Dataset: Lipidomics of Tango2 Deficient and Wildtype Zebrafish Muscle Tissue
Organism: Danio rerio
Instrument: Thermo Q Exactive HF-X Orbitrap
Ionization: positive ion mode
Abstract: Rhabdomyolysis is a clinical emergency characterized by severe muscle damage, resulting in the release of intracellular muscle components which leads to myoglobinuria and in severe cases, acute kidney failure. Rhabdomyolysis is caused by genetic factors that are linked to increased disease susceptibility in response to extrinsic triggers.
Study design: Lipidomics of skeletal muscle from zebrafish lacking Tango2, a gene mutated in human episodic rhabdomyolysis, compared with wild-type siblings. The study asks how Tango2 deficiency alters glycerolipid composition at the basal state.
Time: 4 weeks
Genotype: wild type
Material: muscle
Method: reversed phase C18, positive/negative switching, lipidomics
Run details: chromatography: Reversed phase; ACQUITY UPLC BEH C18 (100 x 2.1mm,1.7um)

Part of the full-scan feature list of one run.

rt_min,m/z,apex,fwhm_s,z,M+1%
12.49,630.5790,1.0e7,8,-,-
12.49,661.5772,9.1e6,7,1,44
12.49,608.5986,4.2e6,8,1,46
12.49,572.5774,3.9e6,10,-,-
12.49,906.2607,3.8e6,30,1,80
12.49,265.2722,1.5e6,7,-,-
12.51,1022.7586,1.6e7,11,1,70
12.51,595.4730,1.5e7,7,1,45
12.51,865.6329,1.5e7,7,1,59
12.51,565.4260,8.3e6,7,1,50
12.51,881.6068,6.6e6,7,1,62
12.51,843.6524,6.1e6,7,-,-
12.51,663.6449,3.6e6,20,1,30
12.51,916.7064,3.0e6,8,-,-
12.51,687.6648,2.6e6,14,-,-
12.51,683.5597,2.4e6,7,-,-
12.51,647.5964,2.3e6,5,-,-
12.51,884.7377,1.9e6,11,-,-
12.51,907.6950,1.7e6,18,-,-
12.53,891.6488,1.8e7,7,1,41
12.53,593.4574,1.2e7,7,1,48
12.53,666.6021,9.3e6,162,-,-
12.53,367.3211,7.3e6,7,-,-
12.53,647.4595,7.0e6,8,1,46
12.53,631.5655,6.6e6,12,1,54
12.53,671.5598,4.8e6,12,1,44
12.53,689.7176,4.1e6,7,1,56
12.53,591.4416,4.0e6,7,1,39
12.53,669.6591,1.9e6,12,-,-
12.53,703.6410,1.8e6,5,-,-
12.53,620.5978,1.6e6,11,-,-
12.55,645.5436,3.1e7,8,1,45
12.55,847.7284,1.9e7,7,1,59
12.55,339.2896,1.9e7,7,1,23
12.55,640.5883,1.7e7,7,1,42
12.55,439.3786,8.5e6,10,1,30
12.55,629.5709,7.9e6,8,-,-
12.55,907.6227,6.8e6,7,1,58
12.55,892.6783,6.4e6,5,1,66
12.55,910.6935,3.9e6,7,1,52
12.55,758.6071,3.7e6,7,1,48
12.55,661.5146,3.0e6,7,-,-
12.55,960.7700,3.0e6,34,-,-
12.55,942.7203,2.8e6,8,1,71
12.55,724.6817,2.1e6,8,-,-
12.55,741.7111,1.6e6,5,-,-
12.55,984.7674,1.5e6,15,-,-
12.58,579.5353,2.7e7,8,1,41
12.58,341.3053,2.5e7,7,1,25
12.58,619.5280,1.9e7,7,1,38
12.58,780.6720,1.7e7,7,1,50
12.58,313.2739,1.3e7,8,1,21
12.58,656.5838,7.9e6,10,1,62
12.58,618.6192,7.5e6,7,1,45
12.58,614.5726,6.5e6,5,-,-
12.58,936.7090,6.0e6,7,1,68
12.58,387.2897,5.9e6,7,-,-
12.58,603.5571,5.7e6,7,-,-
12.58,798.6833,4.9e6,5,1,54
12.58,805.6968,4.0e6,7,-,-
12.58,876.7057,3.9e6,5,-,-
12.58,635.5015,2.3e6,5,-,-
12.58,467.4098,2.3e6,8,-,-
12.58,995.9089,1.5e6,5,-,-
12.58,411.3474,1.4e6,14,-,-
12.60,636.6295,2.0e7,8,1,42
12.60,894.6934,1.2e7,7,1,50
12.60,660.6489,1.0e7,7,1,48
12.60,676.6219,1.0e7,5,1,40
12.60,840.6471,3.5e6,7,-,-
12.60,661.5394,2.7e6,11,-,-
12.60,495.4411,2.2e6,10,-,-
12.60,383.3521,1.6e6,5,-,-
12.60,809.5880,1.5e6,43,-,-
12.62,680.6561,2.8e7,14,1,55
12.62,882.7006,2.8e7,7,1,59
12.62,860.7201,2.1e7,7,1,58
12.62,866.7277,1.4e7,10,1,66
12.62,866.6592,9.4e6,7,1,59
12.62,874.6929,5.9e6,5,1,49
12.62,910.7536,5.1e6,27,1,63
12.62,369.3369,4.5e6,8,-,-
12.62,697.5749,2.1e6,5,-,-
12.62,983.7942,1.9e6,10,-,-
12.62,1003.7579,1.4e6,10,-,-
12.65,947.7720,1.6e7,12,1,66
12.65,921.7564,1.0e7,14,1,49
12.65,1074.7897,5.0e6,5,1,76
12.65,628.6006,2.9e6,5,-,-
12.65,877.6920,2.5e6,7,-,-
12.65,337.2739,2.0e6,12,-,-
12.65,674.6455,1.8e6,8,-,-
12.65,697.6605,1.7e6,7,-,-
12.67,922.7207,7.6e6,11,1,77
12.67,869.7229,1.8e6,31,-,-
12.69,610.6143,4.8e6,7,1,48
12.69,592.6034,3.5e6,7,-,-
12.69,971.7719,2.9e6,24,1,68
12.69,932.7131,2.8e6,5,-,-
12.69,997.7861,2.6e6,14,1,80
12.69,683.6755,2.4e6,5,-,-
12.69,957.7805,2.0e6,12,1,67
12.69,634.6134,1.8e6,11,-,-
12.71,648.6294,3.3e7,5,1,43
12.71,670.6111,3.0e7,7,1,48
12.71,850.6755,2.5e7,7,1,57
12.71,837.6814,2.3e7,7,1,47
12.71,612.6085,1.8e7,5,1,44
12.71,917.6647,1.2e7,7,1,64
12.71,834.7030,1.1e7,5,1,54
12.71,1302.2618,9.0e6,5,1,84
12.71,946.7266,7.8e6,7,1,39
12.71,933.6399,5.7e6,7,1,57
12.71,684.6509,5.2e6,13,1,41
12.71,895.6829,4.7e6,5,-,-
12.71,686.5864,4.0e6,5,1,46
12.71,619.4726,3.7e6,7,-,-
12.71,687.6299,3.5e6,7,-,-
12.71,600.6088,3.4e6,10,-,-
12.71,653.6365,3.4e6,5,-,-
12.71,692.6563,3.2e6,8,-,-
12.71,895.7389,2.8e6,27,-,-
12.71,828.6489,2.7e6,5,-,-
12.71,541.4259,2.3e6,7,-,-
12.71,968.7371,2.2e6,8,1,80
12.71,941.7799,1.8e6,13,1,58
12.71,798.6583,1.6e6,26,-,-
12.71,967.7975,1.5e6,11,1,72
12.74,264.2688,3.0e7,9,1,21
12.74,867.6491,1.9e7,7,1,52
12.74,567.4415,1.5e7,8,1,42
12.74,821.7089,1.2e7,8,1,39
12.74,883.6232,7.2e6,7,1,58
12.74,1276.2461,4.9e6,5,1,91
12.74,918.7224,3.7e6,8,-,-
12.74,657.6380,3.2e6,5,-,-
12.74,797.6924,3.1e6,5,-,-
12.74,848.6776,3.0e6,11,1,59
12.74,593.5507,3.0e6,16,1,45
12.74,617.4573,2.4e6,7,-,-
12.74,857.6067,1.9e6,16,-,-
12.74,973.7894,1.9e6,13,-,-
12.74,1024.7803,1.5e6,9,-,-
12.74,633.5434,1.5e6,11,-,-
12.74,799.7909,1.5e6,23,-,-
12.76,962.7244,9.6e6,8,1,69
12.76,820.7055,6.7e6,9,-,-
12.76,661.6140,3.7e6,8,1,46
12.76,658.6509,2.5e6,7,-,-
12.76,917.7177,2.2e6,23,-,-
12.76,771.7956,1.4e6,11,-,-
12.78,644.5960,2.6e7,5,1,42
12.78,622.6140,1.6e7,7,1,46
12.78,586.5928,1.4e7,7,1,43
12.78,1251.2333,6.6e6,5,-,-
12.78,920.7097,6.2e6,8,-,-
12.78,908.7911,4.3e6,5,-,-
12.78,802.6326,3.9e6,7,1,56
12.78,627.6217,3.1e6,5,-,-
12.78,861.6985,2.7e6,4,-,-
12.78,962.7821,2.5e6,35,1,75
12.78,660.5689,2.3e6,5,-,-
12.78,574.5926,2.2e6,5,-,-
12.78,845.7276,1.7e6,7,-,-
12.80,846.2936,1.9e7,5,1,84
12.80,697.5747,2.4e6,7,-,-
12.80,682.6524,2.4e6,18,-,-
12.80,682.5998,2.1e6,24,-,-
12.80,281.0513,1.9e6,12,-,-
12.80,225.0430,1.8e6,7,-,-
12.80,299.0620,1.6e6,12,-,-
12.82,884.7091,1.6e7,9,1,63
12.82,855.7339,9.1e6,12,1,57
12.82,879.7459,3.0e6,24,-,-
12.82,861.7428,2.5e6,12,-,-
12.82,383.3159,2.0e6,12,-,-
12.82,1499.2969,1.7e6,8,-,-
12.82,854.7331,1.7e6,22,-,-
12.85,794.6876,3.4e7,5,1,56
12.85,944.7338,2.4e7,7,1,68
12.85,836.6776,2.4e7,9,-,-
12.85,877.6894,1.6e7,5,1,60
12.85,632.6344,1.5e7,8,1,48
12.85,818.7079,1.4e7,8,1,46
12.85,812.6995,1.2e7,5,1,54
12.85,930.7548,1.0e7,5,1,62
12.85,974.7554,7.2e6,8,1,54
12.85,936.7696,6.4e6,24,-,-
12.85,810.6600,5.0e6,8,1,82
12.85,935.7723,4.5e6,11,-,-
12.85,929.7332,4.3e6,5,-,-
12.85,841.6333,3.9e6,16,1,62
12.85,1000.7722,3.7e6,7,1,59
12.85,900.7078,3.5e6,15,1,66
12.85,614.6238,3.4e6,5,-,-
12.85,970.7884,3.0e6,5,1,91
12.85,619.5661,2.7e6,12,-,-
12.85,853.6720,2.7e6,4,-,-
12.85,819.6508,1.8e6,8,-,-
12.87,668.6554,3.4e7,12,1,45
